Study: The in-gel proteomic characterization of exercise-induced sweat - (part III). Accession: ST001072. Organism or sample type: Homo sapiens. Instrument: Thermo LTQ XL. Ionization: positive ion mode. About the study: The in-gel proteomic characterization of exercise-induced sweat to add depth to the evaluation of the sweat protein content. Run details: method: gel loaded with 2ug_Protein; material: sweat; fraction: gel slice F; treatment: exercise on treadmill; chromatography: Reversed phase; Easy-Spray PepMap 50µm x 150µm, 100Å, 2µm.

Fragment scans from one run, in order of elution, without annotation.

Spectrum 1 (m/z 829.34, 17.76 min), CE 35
BEGIN PEAKS
• 232.13  11%
• 380.20  3%
• 466.23  3%
• 483.19  4%
• 563.05  4%
• 572.33  11%
• 581.25  5%
• 589.35  38%
• 598.21  6%
• 700.31  4%
• 793.59  4%
• 794.53  5%
• 807.17  10%
• 808.13  4%
• 809.69  4%
• 810.57  16%
• 811.61  88%
• 812.53  100%
END PEAKS

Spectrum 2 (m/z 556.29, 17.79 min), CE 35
BEGIN PEAKS
• 175.14  20%
• 229.21  15%
• 283.12  21%
• 305.18  13%
• 310.95  26%
• 382.17  14%
• 392.26  8%
• 428.22  11%
• 442.07  7%
• 495.29  18%
• 511.46  7%
• 521.28  36%
• 522.39  21%
• 537.39  24%
• 538.38  51%
• 539.33  100%
• 546.24  11%
• 547.20  16%
END PEAKS

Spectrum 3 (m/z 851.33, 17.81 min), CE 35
BEGIN PEAKS
• 593.35  2%
• 620.31  8%
• 677.33  14%
• 695.28  31%
• 705.50  5%
• 706.47  6%
• 723.45  6%
• 736.44  3%
• 737.33  2%
• 773.39  4%
• 791.40  7%
• 815.44  13%
• 816.38  3%
• 820.29  2%
• 828.60  2%
• 832.88  26%
• 833.50  100%
• 834.48  18%
END PEAKS

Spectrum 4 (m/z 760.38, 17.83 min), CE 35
BEGIN PEAKS
• 388.24  11%
• 427.32  17%
• 445.24  96%
• 542.25  11%
• 560.35  36%
• 613.55  8%
• 614.45  14%
• 631.51  25%
• 707.41  9%
• 716.49  22%
• 724.49  14%
• 729.43  21%
• 730.09  8%
• 738.06  24%
• 740.37  11%
• 741.66  60%
• 742.55  100%
• 743.48  9%
END PEAKS

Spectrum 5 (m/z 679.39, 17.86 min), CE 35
BEGIN PEAKS
• 226.14  22%
• 394.35  12%
• 463.21  11%
• 487.42  10%
• 497.36  33%
• 505.37  9%
• 522.36  7%
• 523.39  12%
• 617.35  8%
• 619.38  29%
• 635.43  21%
• 643.44  9%
• 644.57  8%
• 645.46  26%
• 659.30  9%
• 660.60  16%
• 661.67  70%
• 662.49  100%
END PEAKS

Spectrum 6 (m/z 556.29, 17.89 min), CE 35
BEGIN PEAKS
• 175.15  20%
• 229.29  12%
• 283.18  20%
• 305.18  11%
• 311.13  27%
• 382.07  15%
• 392.24  8%
• 428.25  7%
• 442.89  7%
• 495.35  18%
• 511.16  8%
• 521.34  37%
• 522.29  18%
• 537.41  25%
• 538.41  46%
• 539.31  100%
• 546.99  19%
• 547.98  9%
END PEAKS

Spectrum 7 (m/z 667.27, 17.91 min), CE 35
BEGIN PEAKS
• 538.50  3%
• 553.28  100%
• 569.29  3%
• 602.40  6%
• 607.25  2%
• 622.32  2%
• 623.25  2%
• 631.43  4%
• 632.45  3%
• 645.20  3%
• 646.24  2%
• 647.36  2%
• 648.55  15%
• 649.38  14%
• 650.23  6%
• 655.25  5%
• 657.79  5%
• 658.67  4%
END PEAKS

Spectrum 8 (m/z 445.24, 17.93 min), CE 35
BEGIN PEAKS
• 151.20  5%
• 203.98  6%
• 317.17  100%
• 409.32  3%
• 410.29  3%
• 426.57  3%
• 427.31  17%
• 428.35  4%
• 429.07  4%
• 436.30  12%
END PEAKS

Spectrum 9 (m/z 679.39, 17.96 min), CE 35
BEGIN PEAKS
• 212.15  8%
• 226.24  24%
• 463.51  8%
• 487.36  8%
• 497.39  29%
• 505.33  9%
• 522.38  8%
• 523.33  15%
• 564.82  9%
• 619.45  17%
• 635.42  24%
• 643.27  10%
• 645.44  24%
• 659.32  12%
• 660.78  16%
• 661.71  46%
• 662.50  100%
• 669.89  8%
END PEAKS

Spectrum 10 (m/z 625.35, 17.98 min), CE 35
BEGIN PEAKS
• 350.13  2%
• 368.26  2%
• 453.34  14%
• 479.33  8%
• 489.31  2%
• 495.30  9%
• 496.44  35%
• 497.29  100%
• 511.16  2%
• 580.77  2%
• 581.42  10%
• 589.30  2%
• 593.40  2%
• 606.41  7%
• 607.34  19%
• 615.24  2%
• 616.02  3%
END PEAKS

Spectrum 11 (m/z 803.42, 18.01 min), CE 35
BEGIN PEAKS
• 275.32  15%
• 388.30  24%
• 494.32  15%
• 499.39  24%
• 511.27  33%
• 516.31  22%
• 529.38  24%
• 555.52  14%
• 582.40  42%
• 600.26  37%
• 639.36  21%
• 645.48  15%
• 657.36  26%
• 675.48  41%
• 689.21  96%
• 784.78  32%
• 785.48  100%
• 786.35  29%
END PEAKS

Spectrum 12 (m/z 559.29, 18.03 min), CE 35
BEGIN PEAKS
• 219.14  3%
• 258.15  2%
• 303.25  2%
• 428.38  4%
• 440.25  14%
• 445.13  5%
• 479.24  6%
• 499.30  100%
• 517.34  9%
• 523.43  2%
• 524.35  3%
• 539.32  3%
• 540.52  4%
• 541.34  12%
• 542.30  5%
• 549.54  3%
END PEAKS

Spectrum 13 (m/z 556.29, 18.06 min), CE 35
BEGIN PEAKS
• 175.17  24%
• 229.21  13%
• 283.18  18%
• 305.19  11%
• 311.03  24%
• 382.20  11%
• 392.23  8%
• 495.25  12%
• 496.36  6%
• 512.25  5%
• 521.32  37%
• 522.35  13%
• 526.28  6%
• 537.51  24%
• 538.61  55%
• 539.41  100%
• 546.06  9%
• 547.13  15%
END PEAKS

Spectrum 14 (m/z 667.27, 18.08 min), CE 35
BEGIN PEAKS
• 538.36  6%
• 553.33  100%
• 569.22  4%
• 602.33  12%
• 603.47  2%
• 622.33  4%
• 631.26  4%
• 632.24  3%
• 636.15  3%
• 640.61  2%
• 644.81  4%
• 647.41  3%
• 648.38  15%
• 649.24  20%
• 650.13  8%
• 656.72  4%
• 657.63  5%
• 658.45  4%
END PEAKS

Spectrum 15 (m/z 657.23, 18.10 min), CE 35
BEGIN PEAKS
• 204.06  34%
• 291.92  11%
• 366.10  100%
• 510.22  12%
• 528.26  50%
• 529.34  11%
• 537.37  44%
• 542.46  14%
• 559.51  20%
• 560.38  33%
• 597.16  47%
• 612.30  50%
• 613.41  25%
• 621.45  22%
• 625.23  15%
• 638.36  72%
• 639.31  88%
• 640.48  17%
END PEAKS

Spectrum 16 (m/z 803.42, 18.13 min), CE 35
BEGIN PEAKS
• 275.23  15%
• 388.27  20%
• 494.26  17%
• 499.46  20%
• 511.23  38%
• 516.38  16%
• 529.20  29%
• 555.31  17%
• 582.30  37%
• 600.26  33%
• 639.32  16%
• 645.39  18%
• 657.45  25%
• 675.54  28%
• 689.29  100%
• 784.86  40%
• 785.54  95%
• 786.45  30%
END PEAKS

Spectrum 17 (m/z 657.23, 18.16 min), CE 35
BEGIN PEAKS
• 204.09  28%
• 274.19  14%
• 292.06  17%
• 366.19  77%
• 528.34  46%
• 529.30  18%
• 537.51  40%
• 559.39  36%
• 560.43  35%
• 596.29  14%
• 597.27  35%
• 612.26  45%
• 613.38  33%
• 621.36  17%
• 622.32  14%
• 638.47  61%
• 639.36  100%
• 647.86  23%
END PEAKS

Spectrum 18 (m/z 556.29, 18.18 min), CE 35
BEGIN PEAKS
• 175.12  20%
• 229.11  12%
• 283.14  21%
• 305.28  9%
• 311.07  22%
• 382.22  7%
• 392.24  8%
• 428.22  6%
• 495.37  11%
• 511.35  21%
• 512.30  9%
• 521.40  31%
• 522.40  12%
• 537.26  18%
• 538.31  43%
• 539.29  100%
• 546.73  17%
• 547.69  10%
END PEAKS

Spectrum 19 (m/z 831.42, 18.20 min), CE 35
BEGIN PEAKS
• 375.31  3%
• 475.33  3%
• 504.40  10%
• 589.32  2%
• 590.32  7%
• 633.53  5%
• 716.77  2%
• 717.44  2%
• 769.48  4%
• 770.45  5%
• 787.45  100%
• 795.42  3%
• 796.40  3%
• 812.69  22%
• 813.54  45%
• 814.47  14%
END PEAKS

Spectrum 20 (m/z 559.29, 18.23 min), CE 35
BEGIN PEAKS
• 219.14  4%
• 303.16  3%
• 318.23  3%
• 428.21  4%
• 440.32  13%
• 445.25  6%
• 479.27  6%
• 499.30  100%
• 517.33  8%
• 524.31  3%
• 539.33  3%
• 540.71  6%
• 541.39  11%
• 542.33  5%
• 549.27  3%
• 550.03  4%
END PEAKS

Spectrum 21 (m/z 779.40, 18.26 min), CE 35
BEGIN PEAKS
• 258.05  9%
• 321.19  15%
• 338.19  100%
• 404.15  7%
• 421.28  9%
• 432.24  10%
• 442.34  13%
• 517.28  7%
• 560.34  16%
• 578.45  11%
• 595.25  7%
• 605.27  11%
• 718.38  8%
• 744.39  28%
• 745.46  8%
• 760.54  10%
• 761.49  40%
• 762.46  86%
END PEAKS

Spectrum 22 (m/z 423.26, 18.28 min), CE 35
BEGIN PEAKS
• 129.12  23%
• 130.05  33%
• 136.05  10%
• 147.01  100%
• 242.13  6%
• 249.07  65%
• 260.28  25%
• 277.01  31%
• 295.11  6%
• 309.04  5%
• 329.06  3%
• 387.32  3%
• 388.22  20%
• 404.09  6%
• 405.17  16%
• 406.27  5%
• 413.42  10%
• 414.63  10%
END PEAKS

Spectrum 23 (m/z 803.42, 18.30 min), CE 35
BEGIN PEAKS
• 388.28  11%
• 499.48  12%
• 511.21  23%
• 529.34  17%
• 555.24  12%
• 582.16  22%
• 600.34  25%
• 645.47  35%
• 646.38  66%
• 647.40  18%
• 657.42  14%
• 675.35  16%
• 689.27  46%
• 742.53  34%
• 743.52  52%
• 784.44  75%
• 785.47  100%
• 786.57  22%
END PEAKS

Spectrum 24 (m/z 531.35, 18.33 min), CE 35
BEGIN PEAKS
• 187.14  30%
• 215.08  43%
• 260.24  12%
• 272.14  100%
• 317.28  72%
• 357.25  86%
• 367.24  9%
• 384.61  11%
• 385.25  27%
• 430.41  10%
• 478.46  14%
• 487.34  38%
• 495.34  15%
• 511.29  22%
• 512.51  40%
• 513.39  65%
• 514.36  14%
• 522.10  15%
END PEAKS

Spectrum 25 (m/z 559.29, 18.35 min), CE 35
BEGIN PEAKS
• 219.14  3%
• 258.11  2%
• 303.22  3%
• 318.18  2%
• 428.32  3%
• 440.30  13%
• 445.18  5%
• 479.38  6%
• 499.32  100%
• 517.36  7%
• 524.31  4%
• 539.46  3%
• 540.40  3%
• 541.27  14%
• 542.31  4%
• 549.95  5%
END PEAKS

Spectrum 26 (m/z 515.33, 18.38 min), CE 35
BEGIN PEAKS
• 158.02  9%
• 175.11  47%
• 214.11  7%
• 225.05  13%
• 242.06  44%
• 257.11  67%
• 271.16  11%
• 274.22  20%
• 324.20  6%
• 341.18  17%
• 367.16  12%
• 368.12  10%
• 382.31  6%
• 385.31  11%
• 480.31  46%
• 481.33  62%
• 497.42  29%
• 498.39  100%
END PEAKS

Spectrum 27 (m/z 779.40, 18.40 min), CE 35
BEGIN PEAKS
• 258.12  8%
• 321.18  14%
• 338.18  100%
• 421.32  7%
• 432.24  9%
• 442.20  15%
• 517.34  9%
• 560.34  16%
• 561.37  7%
• 577.37  7%
• 578.43  15%
• 605.40  8%
• 718.55  7%
• 744.44  26%
• 745.51  8%
• 760.31  9%
• 761.39  33%
• 762.38  82%
END PEAKS

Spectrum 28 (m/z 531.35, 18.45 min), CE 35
BEGIN PEAKS
• 187.17  33%
• 215.04  40%
• 260.25  12%
• 272.11  100%
• 317.25  69%
• 339.33  8%
• 356.43  12%
• 357.24  65%
• 385.27  29%
• 430.37  9%
• 478.40  16%
• 487.40  32%
• 495.46  12%
• 511.33  33%
• 512.30  29%
• 513.46  90%
• 521.75  12%
• 522.66  12%
END PEAKS

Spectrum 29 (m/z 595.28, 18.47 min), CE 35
BEGIN PEAKS
• 321.22  6%
• 338.17  82%
• 403.36  3%
• 467.34  3%
• 481.04  4%
• 517.34  5%
• 534.30  4%
• 535.25  4%
• 559.38  15%
• 560.38  7%
• 561.34  4%
• 564.30  3%
• 575.76  4%
• 576.83  26%
• 577.46  100%
• 578.37  51%
• 585.49  8%
• 586.45  5%
END PEAKS

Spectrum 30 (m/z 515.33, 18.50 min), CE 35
BEGIN PEAKS
• 158.08  9%
• 175.09  49%
• 214.06  7%
• 225.02  15%
• 242.08  44%
• 257.18  62%
• 271.15  8%
• 274.20  18%
• 324.25  6%
• 341.27  19%
• 367.19  11%
• 368.18  10%
• 382.23  7%
• 385.26  10%
• 480.27  44%
• 481.30  63%
• 497.38  28%
• 498.48  100%
END PEAKS

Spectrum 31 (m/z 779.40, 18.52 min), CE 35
BEGIN PEAKS
• 258.04  9%
• 321.16  14%
• 338.18  100%
• 403.24  6%
• 432.26  9%
• 442.13  13%
• 517.35  7%
• 560.40  12%
• 561.33  6%
• 577.34  6%
• 578.42  11%
• 605.29  7%
• 727.32  7%
• 744.43  20%
• 745.57  7%
• 760.89  15%
• 761.63  32%
• 762.50  70%
END PEAKS

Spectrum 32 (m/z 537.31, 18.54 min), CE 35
BEGIN PEAKS
• 381.18  22%
• 476.57  5%
• 477.33  40%
• 478.31  2%
• 519.39  100%
• 520.44  4%
END PEAKS

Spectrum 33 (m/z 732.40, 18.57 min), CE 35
BEGIN PEAKS
• 384.29  28%
• 396.05  12%
• 402.20  19%
• 456.28  17%
• 465.23  14%
• 483.27  46%
• 501.30  26%
• 540.33  14%
• 588.46  14%
• 684.54  20%
• 696.40  26%
• 697.41  20%
• 698.38  15%
• 701.81  14%
• 702.47  52%
• 713.80  46%
• 714.58  100%
• 715.47  73%
END PEAKS

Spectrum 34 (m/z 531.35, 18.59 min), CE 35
BEGIN PEAKS
• 187.16  38%
• 215.02  32%
• 260.22  10%
• 272.07  100%
• 317.29  65%
• 356.69  25%
• 357.30  60%
• 385.18  29%
• 478.34  19%
• 487.42  34%
• 495.33  12%
• 496.31  10%
• 511.26  26%
• 512.33  28%
• 513.32  74%
• 514.42  11%
• 521.62  9%
• 522.55  13%
END PEAKS

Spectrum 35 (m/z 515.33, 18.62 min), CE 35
BEGIN PEAKS
• 158.08  8%
• 175.09  49%
• 214.08  7%
• 225.14  12%
• 242.05  44%
• 256.60  11%
• 257.26  54%
• 271.14  11%
• 274.17  18%
• 341.15  20%
• 367.17  12%
• 368.21  11%
• 382.31  6%
• 385.30  12%
• 480.34  46%
• 481.27  64%
• 497.39  28%
• 498.41  100%
END PEAKS

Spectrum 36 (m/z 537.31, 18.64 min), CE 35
BEGIN PEAKS
• 381.23  22%
• 477.24  46%
• 478.36  2%
• 519.40  100%
• 520.42  4%
END PEAKS

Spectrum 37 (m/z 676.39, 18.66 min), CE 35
BEGIN PEAKS
• 240.14  17%
• 258.13  58%
• 269.94  44%
• 276.23  40%
• 287.97  30%
• 373.22  15%
• 389.27  57%
• 399.17  19%
• 401.27  26%
• 484.36  16%
• 494.21  23%
• 502.30  59%
• 512.28  52%
• 530.21  37%
• 561.55  16%
• 628.52  16%
• 657.50  20%
• 658.45  100%
END PEAKS

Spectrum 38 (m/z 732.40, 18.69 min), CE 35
BEGIN PEAKS
• 374.25  10%
• 384.37  19%
• 402.29  13%
• 456.23  11%
• 465.33  10%
• 473.28  10%
• 483.27  34%
• 501.28  20%
• 618.24  9%
• 672.37  8%
• 684.50  15%
• 696.55  13%
• 697.52  17%
• 698.46  12%
• 702.43  50%
• 713.25  16%
• 714.42  100%
• 715.41  56%
END PEAKS

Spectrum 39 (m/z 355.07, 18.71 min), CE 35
BEGIN PEAKS
• 266.99  100%
• 284.87  14%
• 336.33  2%
• 337.10  4%
• 339.02  4%
• 345.66  2%
END PEAKS

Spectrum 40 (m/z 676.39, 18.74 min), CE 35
BEGIN PEAKS
• 240.10  16%
• 242.96  14%
• 258.12  51%
• 270.11  35%
• 276.19  42%
• 288.09  32%
• 389.35  50%
• 399.13  21%
• 401.25  26%
• 485.37  16%
• 494.22  22%
• 502.36  60%
• 512.27  42%
• 530.32  38%
• 561.37  15%
• 628.47  14%
• 657.61  26%
• 658.50  100%
END PEAKS

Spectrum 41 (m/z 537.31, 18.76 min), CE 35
BEGIN PEAKS
• 381.30  22%
• 477.33  46%
• 519.32  100%
• 520.32  5%
END PEAKS

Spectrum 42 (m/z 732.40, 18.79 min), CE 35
BEGIN PEAKS
• 384.10  31%
• 402.46  11%
• 456.43  11%
• 465.31  13%
• 473.27  10%
• 483.24  36%
• 501.36  21%
• 540.27  9%
• 588.50  10%
• 672.43  11%
• 684.56  16%
• 696.52  25%
• 697.51  14%
• 698.44  11%
• 702.43  47%
• 713.58  29%
• 714.44  100%
• 715.41  71%
END PEAKS

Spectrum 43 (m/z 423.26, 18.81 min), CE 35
BEGIN PEAKS
• 129.07  20%
• 130.06  29%
• 136.00  8%
• 147.05  100%
• 242.24  6%
• 249.14  62%
• 260.17  24%
• 277.13  25%
• 295.13  5%
• 309.13  7%
• 328.96  5%
• 387.20  6%
• 388.26  22%
• 404.45  8%
• 405.16  16%
• 406.15  7%
• 413.86  12%
• 414.79  14%
END PEAKS

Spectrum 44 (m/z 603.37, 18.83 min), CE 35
BEGIN PEAKS
• 187.20  22%
• 215.02  36%
• 240.15  28%
• 243.09  21%
• 258.09  64%
• 276.10  67%
• 283.18  16%
• 328.06  25%
• 346.46  18%
• 389.22  100%
• 403.90  25%
• 439.36  17%
• 457.26  43%
• 542.31  19%
• 559.53  26%
• 584.40  39%
• 585.32  57%
• 586.25  18%
END PEAKS

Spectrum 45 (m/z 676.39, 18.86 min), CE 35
BEGIN PEAKS
• 240.09  16%
• 258.17  49%
• 270.15  40%
• 276.14  47%
• 288.05  35%
• 373.19  15%
• 383.16  14%
• 389.33  51%
• 399.15  21%
• 401.13  32%
• 484.23  17%
• 485.23  14%
• 494.27  23%
• 502.38  58%
• 512.34  39%
• 530.37  46%
• 657.64  37%
• 658.49  100%
END PEAKS

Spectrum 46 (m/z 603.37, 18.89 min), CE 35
BEGIN PEAKS
• 187.20  23%
• 215.02  31%
• 240.15  24%
• 243.14  20%
• 258.14  76%
• 276.22  57%
• 328.13  30%
• 389.32  100%
• 403.85  24%
• 429.30  15%
• 432.25  15%
• 457.28  42%
• 467.26  18%
• 542.30  20%
• 559.35  32%
• 584.36  45%
• 585.41  60%
• 593.77  20%
END PEAKS

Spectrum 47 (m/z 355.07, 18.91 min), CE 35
BEGIN PEAKS
• 266.95  100%
• 284.88  15%
• 336.45  4%
• 337.21  3%
• 339.11  5%
• 346.45  2%
END PEAKS

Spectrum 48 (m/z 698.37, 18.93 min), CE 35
BEGIN PEAKS
• 395.34  2%
• 423.35  2%
• 540.33  3%
• 552.27  8%
• 570.37  100%
• 650.35  2%
• 668.56  3%
• 679.51  4%
• 680.48  13%
END PEAKS

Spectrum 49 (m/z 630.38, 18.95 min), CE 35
BEGIN PEAKS
• 240.16  21%
• 242.19  26%
• 258.18  61%
• 276.25  55%
• 325.11  20%
• 326.11  27%
• 327.15  31%
• 353.02  42%
• 371.22  38%
• 389.31  45%
• 439.22  33%
• 456.36  61%
• 466.22  25%
• 484.40  48%
• 502.32  31%
• 611.33  41%
• 612.37  100%
• 613.22  16%
END PEAKS

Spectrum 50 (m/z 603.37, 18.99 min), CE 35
BEGIN PEAKS
• 187.16  22%
• 215.16  27%
• 240.09  24%
• 243.09  21%
• 258.18  56%
• 276.19  56%
• 283.11  14%
• 328.09  20%
• 389.19  100%
• 403.75  17%
• 429.38  15%
• 457.41  30%
• 467.28  15%
• 542.19  19%
• 559.35  21%
• 584.55  30%
• 585.44  53%
• 594.04  16%
END PEAKS

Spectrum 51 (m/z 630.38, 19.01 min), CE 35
BEGIN PEAKS
• 242.00  28%
• 258.12  63%
• 276.19  48%
• 325.11  25%
• 327.27  36%
• 353.06  46%
• 355.30  22%
• 371.15  40%
• 389.40  51%
• 439.29  29%
• 456.28  61%
• 466.26  23%
• 484.31  46%
• 502.35  27%
• 611.18  26%
• 612.48  100%
• 620.60  22%
• 621.64  23%
END PEAKS

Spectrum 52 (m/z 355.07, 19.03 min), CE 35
BEGIN PEAKS
• 266.98  100%
• 284.84  14%
• 336.35  2%
• 337.15  6%
• 339.09  4%
• 346.44  2%
END PEAKS

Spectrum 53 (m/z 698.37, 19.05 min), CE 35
BEGIN PEAKS
• 423.42  2%
• 540.36  2%
• 552.28  10%
• 570.37  100%
• 668.53  3%
• 679.38  3%
• 680.46  13%
END PEAKS

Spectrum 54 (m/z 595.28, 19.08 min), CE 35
BEGIN PEAKS
• 321.26  7%
• 338.29  80%
• 467.27  3%
• 480.74  5%
• 517.28  7%
• 534.32  8%
• 535.29  4%
• 551.35  4%
• 559.27  14%
• 560.35  10%
• 561.42  4%
• 563.09  3%
• 572.96  6%
• 576.89  40%
• 577.51  100%
• 578.41  54%
• 585.57  11%
• 586.49  10%
END PEAKS

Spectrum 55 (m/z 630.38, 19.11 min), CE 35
BEGIN PEAKS
• 240.09  25%
• 242.07  22%
• 258.09  71%
• 276.08  49%
• 325.01  21%
• 327.18  40%
• 353.07  45%
• 355.09  26%
• 371.09  31%
• 389.24  57%
• 439.29  29%
• 456.37  67%
• 466.27  33%
• 484.42  59%
• 502.37  32%
• 611.51  57%
• 612.45  100%
• 621.06  33%
END PEAKS

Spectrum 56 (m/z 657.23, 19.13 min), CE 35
BEGIN PEAKS
• 204.07  26%
• 274.10  16%
• 292.04  15%
• 366.17  100%
• 528.33  18%
• 537.42  13%
• 542.54  13%
• 559.36  12%
• 560.40  22%
• 597.34  12%
• 612.29  30%
• 613.21  20%
• 621.33  17%
• 638.54  55%
• 639.44  70%
• 640.51  11%
• 647.57  14%
• 648.30  11%
END PEAKS

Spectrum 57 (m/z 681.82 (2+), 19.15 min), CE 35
BEGIN PEAKS
• 525.37  13%
• 550.92  7%
• 553.47  7%
• 567.32  7%
• 581.39  9%
• 582.80  15%
• 617.72  17%
• 618.48  9%
• 637.23  9%
• 640.82  7%
• 645.42  10%
• 649.88  100%
• 650.52  32%
• 663.26  32%
• 664.27  38%
• 671.87  7%
• 672.78  13%
• 789.42  8%
END PEAKS

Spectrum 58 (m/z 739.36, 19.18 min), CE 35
BEGIN PEAKS
• 444.31  15%
• 461.26  71%
• 479.97  9%
• 548.39  14%
• 565.25  12%
• 575.27  9%
• 576.30  13%
• 593.27  9%
• 695.56  9%
• 703.25  12%
• 704.22  10%
• 708.20  38%
• 709.30  14%
• 719.53  10%
• 720.45  23%
• 721.36  100%
• 722.52  45%
• 729.67  13%
END PEAKS

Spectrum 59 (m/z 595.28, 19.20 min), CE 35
BEGIN PEAKS
• 206.12  3%
• 321.08  8%
• 338.19  68%
• 481.04  3%
• 517.33  5%
• 534.39  6%
• 535.36  4%
• 559.30  12%
• 560.30  8%
• 561.26  3%
• 563.61  3%
• 569.52  3%
• 573.05  5%
• 576.67  18%
• 577.41  100%
• 578.35  55%
• 586.09  7%
• 586.94  4%
END PEAKS

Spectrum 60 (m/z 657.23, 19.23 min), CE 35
BEGIN PEAKS
• 204.05  37%
• 274.06  12%
• 291.98  13%
• 366.18  100%
• 528.31  17%
• 537.49  17%
• 559.37  19%
• 560.45  18%
• 597.31  14%
• 612.31  24%
• 613.35  26%
• 621.38  19%
• 622.36  11%
• 638.32  43%
• 639.18  81%
• 640.10  34%
• 647.59  22%
• 648.68  18%
END PEAKS

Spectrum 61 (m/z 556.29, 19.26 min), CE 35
BEGIN PEAKS
• 175.17  20%
• 229.14  16%
• 283.17  19%
• 305.11  10%
• 311.01  28%
• 382.13  12%
• 392.17  8%
• 427.20  8%
• 511.32  35%
• 512.28  17%
• 513.35  8%
• 521.41  28%
• 522.46  11%
• 537.19  16%
• 538.18  52%
• 539.23  100%
• 546.11  10%
• 546.99  30%
END PEAKS

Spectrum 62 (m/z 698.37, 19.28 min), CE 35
BEGIN PEAKS
• 395.24  2%
• 423.08  3%
• 540.32  2%
• 552.30  10%
• 570.34  100%
• 650.37  2%
• 668.54  4%
• 679.39  4%
• 680.41  14%
END PEAKS

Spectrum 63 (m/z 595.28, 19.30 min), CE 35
BEGIN PEAKS
• 321.16  4%
• 338.23  60%
• 513.40  5%
• 517.22  7%
• 530.37  8%
• 551.45  4%
• 556.71  6%
• 559.39  10%
• 560.40  7%
• 564.87  3%
• 565.96  5%
• 573.13  4%
• 575.47  4%
• 576.73  26%
• 577.47  100%
• 578.40  33%
• 585.73  38%
• 586.50  36%
END PEAKS

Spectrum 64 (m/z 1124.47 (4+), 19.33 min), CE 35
BEGIN PEAKS
• 966.10  25%
• 978.44  68%
• 1033.37  24%
• 1051.57  55%
• 1062.42  56%
• 1063.26  98%
• 1064.27  21%
• 1087.48  40%
• 1088.44  58%
• 1089.52  34%
• 1105.38  30%
• 1106.36  100%
• 1177.44  35%
• 1183.18  80%
• 1225.86  21%
• 1280.14  63%
• 1304.61  46%
• 1591.51  21%
END PEAKS

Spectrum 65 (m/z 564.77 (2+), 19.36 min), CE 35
BEGIN PEAKS
• 246.09  17%
• 258.07  6%
• 297.11  11%
• 354.07  13%
• 443.38  11%
• 483.15  25%
• 513.33  100%
• 547.01  29%
• 555.99  6%
• 581.20  6%
• 598.21  20%
• 616.24  12%
• 628.39  93%
• 752.24  6%
• 757.41  12%
• 814.46  32%
• 865.30  12%
• 885.57  13%
END PEAKS

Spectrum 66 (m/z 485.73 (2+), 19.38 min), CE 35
BEGIN PEAKS
• 214.01  43%
• 231.09  6%
• 295.03  15%
• 347.21  10%
• 412.19  9%
• 424.19  7%
• 446.36  5%
• 453.84  39%
• 454.44  7%
• 476.73  25%
• 477.40  5%
• 547.41  16%
• 658.40  8%
• 676.39  100%
• 677.40  20%
• 806.37  4%
• 823.44  11%
• 824.41  5%
END PEAKS

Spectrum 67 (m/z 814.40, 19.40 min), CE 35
BEGIN PEAKS
• 496.35  2%
• 513.34  100%
• 628.43  4%
END PEAKS

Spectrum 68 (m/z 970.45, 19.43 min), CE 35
BEGIN PEAKS
• 547.35  2%
• 742.40  3%
• 806.33  3%
• 824.27  2%
• 888.52  2%
• 906.46  100%
• 952.55  4%
END PEAKS

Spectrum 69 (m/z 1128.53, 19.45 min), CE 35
BEGIN PEAKS
• 513.39  100%
• 999.61  7%
• 1110.59  81%
• 1111.60  4%
END PEAKS

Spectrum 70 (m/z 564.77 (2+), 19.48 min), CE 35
BEGIN PEAKS
• 246.22  17%
• 258.08  6%
• 297.07  10%
• 354.06  12%
• 443.31  11%
• 483.19  25%
• 513.39  100%
• 546.79  24%
• 547.48  11%
• 555.91  8%
• 581.23  6%
• 598.22  21%
• 616.24  12%
• 628.44  90%
• 757.50  11%
• 814.46  26%
• 865.33  11%
• 885.53  13%
END PEAKS

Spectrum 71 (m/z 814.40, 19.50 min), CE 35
BEGIN PEAKS
• 496.39  2%
• 513.38  100%
• 628.36  3%
END PEAKS

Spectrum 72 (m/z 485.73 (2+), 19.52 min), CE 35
BEGIN PEAKS
• 214.04  44%
• 231.13  6%
• 295.04  15%
• 347.20  10%
• 412.38  9%
• 424.14  6%
• 444.71  4%
• 453.90  50%
• 468.11  5%
• 476.69  23%
• 477.40  5%
• 547.27  15%
• 614.86  12%
• 615.59  8%
• 658.34  8%
• 676.44  100%
• 677.43  19%
• 823.50  13%
END PEAKS

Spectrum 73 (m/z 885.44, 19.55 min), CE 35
BEGIN PEAKS
• 496.42  3%
• 513.37  100%
• 628.49  3%
• 867.37  3%
• 868.41  3%
END PEAKS

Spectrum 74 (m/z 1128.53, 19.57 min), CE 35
BEGIN PEAKS
• 496.46  2%
• 513.34  100%
• 999.60  5%
• 1110.60  76%
• 1111.63  4%
END PEAKS
